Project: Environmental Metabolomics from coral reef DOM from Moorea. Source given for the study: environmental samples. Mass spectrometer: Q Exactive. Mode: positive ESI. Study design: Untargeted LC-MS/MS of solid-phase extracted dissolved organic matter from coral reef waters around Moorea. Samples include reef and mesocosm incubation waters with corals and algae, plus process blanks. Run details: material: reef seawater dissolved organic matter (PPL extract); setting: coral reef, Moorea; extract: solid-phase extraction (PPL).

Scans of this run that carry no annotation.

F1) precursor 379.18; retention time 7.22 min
{107.0857, 0.86}|{135.0808, 0.77}|{157.1012, 0.79}|{213.1277, 0.82}|{241.0968, 0.83}|{241.1228, 0.79}|
{255.1384, 0.79}|{273.1492, 0.77}|{283.1332, 0.84}|{301.1441, 1.00}|{315.1291, 0.93}|{329.1410, 0.97}|
{361.1644, 0.85}|{361.2030, 0.90}

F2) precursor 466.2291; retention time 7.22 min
{87.0443, 0.54}|{105.0548, 0.11}|{155.0706, 1.00}|{173.0812, 0.35}|{191.0917, 0.17}|{241.1072, 0.10}|
{259.1179, 0.31}|{277.1283, 0.15}|{345.1550, 0.07}|{363.1654, 0.04}|{447.3473, 0.04}

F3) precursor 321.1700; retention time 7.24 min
{93.0700, 0.35}|{107.0858, 0.39}|{119.0858, 0.37}|{121.1012, 0.38}|{145.1014, 0.37}|{159.1173, 0.33}|
{173.0964, 0.36}|{215.1072, 0.34}|{243.1382, 0.40}|{257.1534, 0.37}|{275.1644, 0.38}|{285.1486, 0.35}|
{303.1591, 0.67}|{321.1689, 1.00}

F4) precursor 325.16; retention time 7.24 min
{81.0701, 0.64}|{107.0857, 0.59}|{119.0855, 0.79}|{133.1015, 0.60}|{145.1013, 0.61}|{173.0962, 0.65}|
{187.1120, 0.77}|{229.1224, 0.78}|{233.1171, 0.66}|{247.1329, 1.00}|{275.1277, 0.71}|{293.1386, 0.61}|
{307.1536, 0.90}|{325.1636, 0.73}

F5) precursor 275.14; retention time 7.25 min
{122.0601, 0.04}|{138.0552, 0.47}|{138.0915, 0.25}|{164.0708, 0.08}|{188.1073, 0.04}|{190.0864, 0.04}|
{202.0866, 0.11}|{202.1232, 0.07}|{229.1343, 0.33}|{230.1183, 0.19}|{247.1812, 0.07}|{257.1289, 0.07}|
{258.1128, 1.00}|{275.1397, 0.28}

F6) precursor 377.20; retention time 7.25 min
{81.0702, 0.37}|{93.0701, 0.45}|{107.0857, 0.39}|{111.0441, 0.67}|{119.0858, 0.43}|{157.1016, 0.39}|
{171.1172, 0.37}|{211.1129, 0.36}|{217.1060, 0.69}|{299.1646, 0.40}|{327.1593, 0.37}|{359.1451, 0.41}|
{359.1875, 0.54}|{377.1964, 1.00}

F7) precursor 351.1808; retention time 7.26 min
{119.0858, 0.35}|{135.0806, 0.30}|{157.1014, 0.35}|{164.0709, 0.45}|{171.1168, 0.33}|{185.0965, 0.31}|
{213.1280, 0.30}|{231.1386, 0.31}|{273.1487, 0.40}|{287.1648, 0.31}|{301.1436, 0.30}|{315.1587, 0.30}|
{333.1696, 0.46}|{351.1796, 1.00}

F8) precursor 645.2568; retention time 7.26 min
{267.1125, 0.07}|{269.0930, 0.10}|{285.1243, 0.07}|{297.1236, 0.17}|{507.2025, 0.06}|{542.1909, 0.14}|
{553.2438, 0.23}|{554.2323, 0.10}|{571.2562, 0.15}|{581.2398, 0.68}|{599.2518, 0.34}|{609.2358, 1.00}|
{627.2453, 0.75}|{645.2589, 0.08}

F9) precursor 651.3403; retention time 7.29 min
{160.0760, 0.11}|{178.0864, 0.12}|{192.1024, 0.23}|{245.1290, 0.49}|{257.1291, 0.19}|{301.1559, 0.16}|
{315.1696, 0.11}|{318.1585, 0.12}|{479.2180, 0.68}|{496.2450, 0.18}|{511.2430, 0.10}|{528.2710, 1.00}|
{619.3198, 0.11}|{651.3453, 0.34}

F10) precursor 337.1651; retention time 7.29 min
{97.0286, 0.31}|{101.0599, 0.47}|{119.0858, 0.31}|{151.0756, 0.36}|{189.1277, 0.29}|{199.1119, 0.31}|
{217.1231, 0.31}|{231.1385, 0.29}|{235.1332, 0.89}|{259.1334, 0.34}|{319.1537, 0.53}|{319.1907, 0.29}|
{319.2275, 0.41}|{337.1633, 1.00}

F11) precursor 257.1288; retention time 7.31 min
{184.1123, 0.09}|{197.0834, 0.08}|{200.0945, 0.12}|{201.1389, 0.09}|{212.1074, 0.21}|{213.0663, 0.07}|
{228.0893, 0.43}|{229.0982, 0.38}|{229.1337, 0.65}|{239.1186, 0.06}|{240.1024, 0.07}|{241.0974, 0.10}|
{242.1053, 0.59}|{257.1289, 1.00}

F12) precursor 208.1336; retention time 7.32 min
{84.9599, 0.48}|{100.0758, 0.09}|{102.9704, 0.08}|{120.9809, 0.02}|{125.9864, 0.09}|{135.0443, 0.72}|
{143.9971, 0.16}|{208.1334, 1.00}

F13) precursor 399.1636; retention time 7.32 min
{81.0702, 0.10}|{93.0701, 0.07}|{95.0492, 0.08}|{95.0860, 0.08}|{105.0704, 0.09}|{107.0857, 0.08}|
{109.0651, 0.07}|{119.0857, 0.11}|{121.0651, 0.07}|{121.1014, 0.07}|{123.0808, 0.07}|{133.1014, 0.08}|
{364.1860, 0.07}|{399.1620, 1.00}

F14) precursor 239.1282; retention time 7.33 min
{105.0337, 1.00}|{105.0700, 0.04}|{107.0857, 0.05}|{119.0858, 0.08}|{121.1015, 0.04}|{133.1014, 0.08}|
{147.0806, 0.04}|{161.0965, 0.10}|{163.0757, 0.83}|{165.0913, 0.04}|{179.1068, 0.13}|{207.1020, 0.09}|
{221.1538, 0.05}|{239.1269, 0.04}

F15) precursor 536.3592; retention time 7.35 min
{81.0702, 0.02}|{82.0654, 0.02}|{93.0701, 0.04}|{109.0652, 0.02}|{110.0966, 0.61}|{430.3322, 0.07}|
{448.3429, 0.13}|{500.3386, 0.04}|{518.3486, 0.15}|{536.3591, 1.00}

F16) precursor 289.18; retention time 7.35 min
{95.0856, 0.46}|{98.9843, 0.60}|{105.0701, 0.33}|{119.0857, 0.73}|{137.0964, 0.61}|{145.1014, 0.38}|
{157.1013, 0.35}|{169.1013, 0.35}|{183.1172, 0.33}|{185.1327, 0.59}|{225.1640, 0.55}|{243.1748, 0.48}|
{271.1696, 1.00}|{289.1800, 0.87}

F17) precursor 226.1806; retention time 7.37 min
{81.0702, 0.29}|{83.0858, 0.23}|{93.0700, 0.16}|{95.0857, 0.22}|{97.1014, 0.14}|{107.0857, 0.22}|
{121.1014, 0.16}|{135.1168, 0.09}|{163.1484, 0.34}|{173.1331, 0.09}|{180.1750, 0.68}|{181.1588, 0.10}|
{208.1706, 0.09}|{226.1808, 1.00}

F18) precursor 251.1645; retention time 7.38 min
{109.1014, 0.36}|{119.0857, 0.18}|{131.0857, 0.25}|{145.1014, 0.31}|{149.0964, 0.17}|{173.0966, 0.20}|
{173.1328, 0.52}|{177.1278, 0.18}|{191.1069, 0.29}|{191.1432, 0.22}|{205.1229, 0.19}|{219.1384, 1.00}|
{233.1539, 0.23}|{251.1644, 0.43}

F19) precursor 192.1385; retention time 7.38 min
{91.0543, 0.03}|{100.0758, 0.15}|{119.0493, 0.72}|{192.1385, 1.00}

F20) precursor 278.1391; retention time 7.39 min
{101.0599, 0.14}|{105.0701, 0.43}|{122.0966, 0.04}|{129.0548, 0.27}|{137.0600, 0.07}|{186.0916, 1.00}|
{218.1180, 0.11}|{246.1138, 0.16}

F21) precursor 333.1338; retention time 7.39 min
{113.0599, 0.13}|{161.0600, 0.17}|{189.0548, 1.00}|{209.0968, 0.16}|{237.0914, 0.86}|{255.1016, 0.34}|
{265.0862, 0.93}|{267.1021, 0.12}|{283.0966, 0.89}|{287.1646, 0.13}|{297.1125, 0.20}|{315.1230, 0.43}|
{315.1591, 0.15}|{333.1328, 0.21}

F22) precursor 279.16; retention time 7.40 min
{101.0599, 0.18}|{105.0701, 0.13}|{107.0857, 0.15}|{145.1014, 0.13}|{153.0548, 0.22}|{159.0807, 0.13}|
{159.1173, 0.14}|{173.0966, 0.13}|{201.1276, 0.15}|{219.1024, 0.13}|{219.1383, 0.15}|{237.1489, 0.28}|
{261.1490, 0.22}|{279.1590, 1.00}

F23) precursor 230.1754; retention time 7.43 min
{81.0701, 0.04}|{93.0701, 0.06}|{95.0857, 0.04}|{97.0650, 0.07}|{107.0857, 0.07}|{135.1170, 0.31}|
{145.1014, 0.03}|{152.1436, 0.17}|{153.1277, 0.21}|{163.1120, 0.07}|{170.1542, 0.06}|{180.1385, 0.06}|
{198.1491, 1.00}

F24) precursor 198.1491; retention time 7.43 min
{79.0545, 0.14}|{81.0699, 0.15}|{93.0700, 0.38}|{95.0857, 0.16}|{97.0651, 0.19}|{100.0759, 0.12}|
{107.0857, 0.35}|{111.0809, 0.12}|{111.1170, 0.12}|{135.1170, 0.71}|{152.1436, 0.75}|{153.1277, 0.31}|
{170.1539, 0.16}|{198.1492, 1.00}

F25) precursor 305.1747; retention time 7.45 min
{107.0857, 0.59}|{109.0649, 0.66}|{135.0806, 1.00}|{137.0963, 0.50}|{157.1014, 0.73}|{159.1171, 0.57}|
{183.1171, 1.00}|{197.1326, 0.41}|{199.1484, 0.67}|{201.1275, 0.60}|{223.1488, 0.41}|{241.1590, 0.63}|
{287.1643, 0.43}|{305.1747, 0.81}

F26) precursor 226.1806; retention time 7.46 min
{81.0701, 0.13}|{83.0858, 0.10}|{84.9600, 0.10}|{93.0701, 0.15}|{107.0857, 0.16}|{109.0649, 0.09}|
{121.1015, 0.10}|{125.0964, 0.14}|{149.1333, 0.10}|{162.0078, 0.13}|{180.1751, 0.18}|{208.1424, 0.12}|
{208.1700, 0.43}|{226.1809, 1.00}

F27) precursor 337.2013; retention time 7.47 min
{97.0286, 0.28}|{119.0858, 0.08}|{123.0805, 0.08}|{151.0757, 0.32}|{175.1120, 0.11}|{189.1277, 0.14}|
{207.1382, 0.17}|{217.1231, 0.10}|{235.1333, 0.86}|{259.1336, 0.09}|{305.1749, 0.11}|{319.1537, 0.11}|
{319.2274, 0.14}|{337.1996, 1.00}

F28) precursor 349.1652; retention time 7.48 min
{107.0858, 0.25}|{119.0857, 0.26}|{133.1014, 0.27}|{151.0756, 0.24}|{171.1169, 0.27}|{229.1226, 0.30}|
{243.1381, 0.25}|{257.1539, 0.26}|{271.1318, 0.26}|{303.1593, 0.24}|{313.1796, 0.29}|{331.1543, 0.31}|
{331.1905, 0.58}|{349.1638, 1.00}

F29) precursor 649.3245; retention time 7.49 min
{178.0869, 0.21}|{192.1025, 0.22}|{245.1288, 1.00}|{257.1298, 0.14}|{286.1316, 0.15}|{301.1539, 0.21}|
{313.1547, 0.43}|{318.1586, 0.35}|{479.2190, 0.60}|{496.2450, 0.19}|{528.2711, 0.78}|{600.2732, 0.16}|
{617.3000, 0.31}|{649.3271, 0.86}

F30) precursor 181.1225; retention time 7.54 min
{79.0546, 0.13}|{91.0544, 0.03}|{93.0701, 0.20}|{105.0701, 0.21}|{107.0858, 0.89}|{121.0653, 0.04}|
{121.1014, 1.00}|{125.0600, 0.04}|{131.0858, 0.07}|{135.1169, 0.04}|{149.0965, 0.43}|{163.1120, 0.06}|
{181.1224, 0.14}
